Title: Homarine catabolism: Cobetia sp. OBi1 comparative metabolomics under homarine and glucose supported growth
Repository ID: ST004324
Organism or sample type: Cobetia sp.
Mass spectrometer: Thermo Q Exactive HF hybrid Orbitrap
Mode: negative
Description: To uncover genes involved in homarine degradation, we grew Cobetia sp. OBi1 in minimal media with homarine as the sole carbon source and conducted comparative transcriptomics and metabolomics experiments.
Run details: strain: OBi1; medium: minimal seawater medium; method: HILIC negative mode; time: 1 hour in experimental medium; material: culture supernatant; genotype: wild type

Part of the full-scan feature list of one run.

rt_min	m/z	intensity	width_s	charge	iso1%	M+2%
3.87	109.941	1.3e5	54	-	-	-
3.87	114.935	1.2e5	8	-	-	-
3.90	191.009	1.8e5	26	-	-	-
3.91	157.012	1.6e5	12	-	-	-
3.93	61.978	3.5e5	8	-	-	-
3.93	61.861	1.6e5	8	-	-	-
3.94	338.044	1.4e5	10	-	-	-
3.96	121.051	4.4e5	7	-	-	-
3.96	61.001	2.8e5	29	-	-	-
3.96	124.051	2.1e5	17	-	-	-
3.96	78.966	1.7e5	13	-	-	-
3.96	206.163	1.3e5	5	-	-	-
4.02	339.201	3.8e5	102	-	-	-
4.02	178.081	1.5e5	16	-	-	-
4.04	124.029	1.4e5	7	-	-	-
4.07	293.177	2.5e5	142	-	-	-
4.07	215.010	1.9e5	13	-	-	-
4.07	131.071	1.7e5	5	-	-	-
4.08	62.013	2.5e5	15	-	-	-
4.08	154.087	1.8e5	6	-	-	-
4.08	114.935	1.6e5	10	-	-	-
4.14	91.029	4.7e5	7	-	-	-
4.14	248.894	3.4e5	22	-	-	-
4.16	180.093	3.6e5	28	-	-	-
4.17	248.080	2.5e5	4	-	-	-
4.19	126.904	2.1e5	18	-	-	-
4.21	227.187	3.4e5	14	-	-	-
4.21	92.050	2.0e5	9	-	-	-
4.22	134.035	3.5e5	16	-	-	-
4.22	183.037	2.6e5	19	-	-	-
4.25	96.959	2.2e5	7	-	-	-
4.30	62.032	3.0e5	24	-	-	-
4.31	115.920	2.4e5	27	-	-	-
4.33	82.040	2.8e5	6	-	-	-
4.34	62.023	4.2e5	8	-	-	-
4.34	62.033	2.5e5	17	-	-	-
4.36	273.077	4.3e5	26	-	-	-
4.36	227.185	3.6e5	16	-	-	-
4.36	62.013	3.3e5	10	-	-	-
4.40	473.284	2.1e5	25	-	-	-
4.42	62.023	3.6e5	27	-	-	-
4.44	124.056	2.1e5	19	-	-	-
4.45	61.942	3.7e5	27	-	-	-
4.45	248.894	2.1e5	14	-	-	-
4.45	304.086	1.6e5	6	-	-	-
4.47	115.076	3.0e5	122	-	-	-
4.47	339.201	2.9e5	148	-	-	-
4.47	191.009	2.0e5	17	-	-	-
4.48	187.007	3.4e5	10	-	-	-
4.48	227.182	2.6e5	10	-	-	-
4.51	141.001	1.8e5	6	-	-	-
4.51	115.026	1.3e5	14	-	-	-
4.53	178.081	2.7e5	9	-	-	-
4.53	117.055	2.4e5	8	-	-	-
4.53	135.097	1.5e5	6	-	-	-
4.53	114.935	1.5e5	6	-	-	-
4.53	175.024	1.0e5	5	-	-	-
4.54	497.173	1.0e5	36	-	-	-
4.56	82.040	3.5e5	5	-	-	-
4.56	61.001	3.1e5	69	-	-	-
4.56	88.003	1.6e5	16	-	-	-
4.56	129.091	1.5e5	17	-	-	-
4.57	249.977	3.0e5	257	-	-	-
4.57	183.983	2.0e5	13	-	-	-
4.57	61.998	1.7e5	8	-	-	-
4.59	163.062	4.7e5	6	-	-	-
4.59	130.040	4.7e5	8	-	-	-
4.59	123.056	4.6e5	4	-	-	-
4.59	148.051	4.5e5	5	-	-	-
4.59	111.055	4.4e5	6	-	-	-
4.59	81.045	4.4e5	6	-	-	-
4.59	131.036	4.2e5	6	-	-	-
4.59	105.045	4.1e5	9	-	-	-
4.59	134.035	3.6e5	7	-	-	-
4.59	95.024	3.4e5	6	-	-	-
4.59	82.029	3.3e5	5	-	-	-
4.59	110.035	3.3e5	5	-	-	-
4.59	118.040	3.2e5	4	-	-	-
4.59	150.067	3.2e5	6	-	-	-
4.59	147.067	3.1e5	8	-	-	-
4.59	171.067	3.0e5	8	-	-	-
4.59	159.067	2.9e5	7	-	-	-
4.59	124.051	2.6e5	6	-	-	-
4.59	177.078	2.4e5	8	-	-	-
4.59	173.083	2.1e5	6	-	-	-
4.59	93.008	2.1e5	5	-	-	-
4.59	175.062	1.8e5	6	-	-	-
4.59	99.019	1.6e5	7	-	-	-
4.59	239.095	8.8e4	6	-	-	-
4.60	117.018	1.4e5	22	-	-	-
4.60	115.003	9.2e4	46	-	-	-
4.62	129.060	1.3e5	17	-	-	-
4.62	117.091	8.2e4	59	-	-	-
4.62	107.060	7.7e4	7	-	-	-
4.62	171.102	7.1e4	16	-	-	-
4.62	161.035	5.8e4	5	-	-	-
4.62	200.997	5.5e4	7	-	-	-
4.62	224.039	5.0e4	4	-	-	-
4.64	87.044	2.7e5	146	-	-	-
4.64	448.181	1.0e5	39	-	-	-
4.64	87.019	5.1e4	6	-	-	-
4.65	145.051	3.7e5	5	-	-	-
4.65	93.017	7.0e4	6	-	-	-
4.65	248.582	6.2e4	7	-	-	-
4.67	194.906	1.8e5	39	-	-	-
4.67	239.140	1.0e5	9	-	-	-
4.67	239.095	8.3e4	19	-	-	-
4.67	61.017	6.8e4	14	-	-	-
4.67	135.035	6.1e4	9	-	-	-
4.68	114.935	9.8e4	22	-	-	-
4.70	172.007	7.7e4	9	-	-	-
4.70	117.928	7.6e4	11	-	-	-
4.70	173.957	5.8e4	5	-	-	-
4.70	143.071	5.0e4	8	-	-	-
4.71	61.027	7.9e4	15	-	-	-
4.73	79.956	1.1e5	24	-	-	-
4.74	97.999	9.8e4	14	-	-	-
4.76	164.035	1.2e5	30	-	-	-
4.77	254.013	2.5e5	15	-	-	-
4.77	268.947	9.6e4	15	-	-	-
4.77	248.582	6.5e4	8	-	-	-
4.79	141.000	3.0e5	49	-	-	-
4.79	101.060	2.0e5	35	-	-	-
4.79	134.072	9.6e4	5	-	-	-
4.79	74.024	7.2e4	6	-	-	-
4.79	123.966	5.1e4	17	-	-	-
4.80	346.924	1.1e5	12	-	-	-
4.80	189.078	7.6e4	6	-	-	-
4.80	96.008	6.4e4	22	-	-	-
4.80	158.016	6.3e4	10	-	-	-
4.82	131.035	2.1e5	10	-	-	-
4.82	146.072	8.9e4	8	-	-	-
4.82	299.093	7.8e4	7	-	-	-
4.82	337.907	7.4e4	9	-	-	-
4.85	128.035	6.8e4	21	-	-	-
4.85	314.931	5.3e4	7	-	-	-
4.86	272.884	8.3e4	30	-	-	-
4.86	219.008	8.0e4	9	-	-	-
4.86	175.062	7.9e4	8	-	-	-
4.88	172.991	3.4e5	16	-	-	-
4.88	194.940	8.5e4	6	-	-	-
4.88	265.158	6.7e4	30	-	-	-
4.88	269.249	6.4e4	9	-	-	-
4.89	235.122	2.7e5	149	-	-	-
4.89	475.191	1.6e5	21	-	-	-
4.89	172.121	1.6e5	17	-	-	-
4.89	111.937	6.6e4	18	-	-	-
4.89	232.925	5.5e4	5	-	-	-
4.89	124.033	4.8e4	22	-	-	-
4.91	108.056	8.6e4	12	-	-	-
4.91	157.086	7.4e4	20	-	-	-
4.93	281.249	7.5e4	26	-	-	-
4.96	336.328	3.7e5	140	-	-	-
4.96	154.947	2.1e5	33	-	-	-
4.96	116.934	6.3e4	6	-	-	-
4.97	198.501	1.1e5	7	-	-	-
4.97	61.027	8.2e4	28	-	-	-
4.97	236.953	8.2e4	30	-	-	-
4.97	135.035	7.9e4	9	-	-	-
4.97	138.941	5.8e4	9	-	-	-
4.97	215.083	5.8e4	15	-	-	-
4.99	145.051	4.8e5	8	-	-	-
4.99	121.051	4.8e5	4	-	-	-
4.99	130.040	4.6e5	6	-	-	-
4.99	105.045	4.1e5	6	-	-	-
4.99	118.040	3.8e5	5	-	-	-
4.99	133.051	3.4e5	8	-	-	-
4.99	157.051	3.3e5	8	-	-	-
4.99	147.067	2.5e5	11	-	-	-
4.99	148.051	2.4e5	10	-	-	-
4.99	136.051	2.3e5	15	-	-	-
4.99	150.067	2.2e5	8	-	-	-
4.99	165.078	1.1e5	7	-	-	-
4.99	188.093	7.8e4	12	-	-	-
5.00	199.170	2.3e5	109	-	-	-
5.00	223.018	1.5e5	15	-	-	-
5.00	221.154	1.2e5	12	-	-	-
5.00	114.935	8.8e4	6	-	-	-
5.02	197.999	2.7e5	27	-	-	-
5.02	313.932	2.3e5	38	-	-	-
5.02	173.957	8.2e4	25	-	-	-
5.02	241.073	6.5e4	8	-	-	-
5.03	92.024	3.5e5	5	-	-	-
5.03	65.013	3.4e5	5	-	-	-
5.03	259.074	2.6e5	49	-	-	-
5.03	138.066	1.3e5	16	-	-	-
5.03	177.078	1.3e5	6	-	-	-
5.03	125.035	7.5e4	10	-	-	-
5.03	111.019	5.7e4	7	-	-	-
5.05	137.035	5.5e4	14	-	-	-
5.06	65.997	1.5e5	6	-	-	-
5.06	227.177	9.7e4	17	-	-	-
5.06	93.017	6.7e4	8	-	-	-
5.08	140.986	1.1e5	15	-	-	-
5.08	128.035	7.4e4	4	-	-	-
5.08	116.934	5.8e4	9	-	-	-
5.09	239.096	9.9e4	45	-	-	-
5.09	238.089	8.6e4	37	-	-	-
5.11	239.140	1.1e5	36	-	-	-
5.11	283.630	7.4e4	11	-	-	-
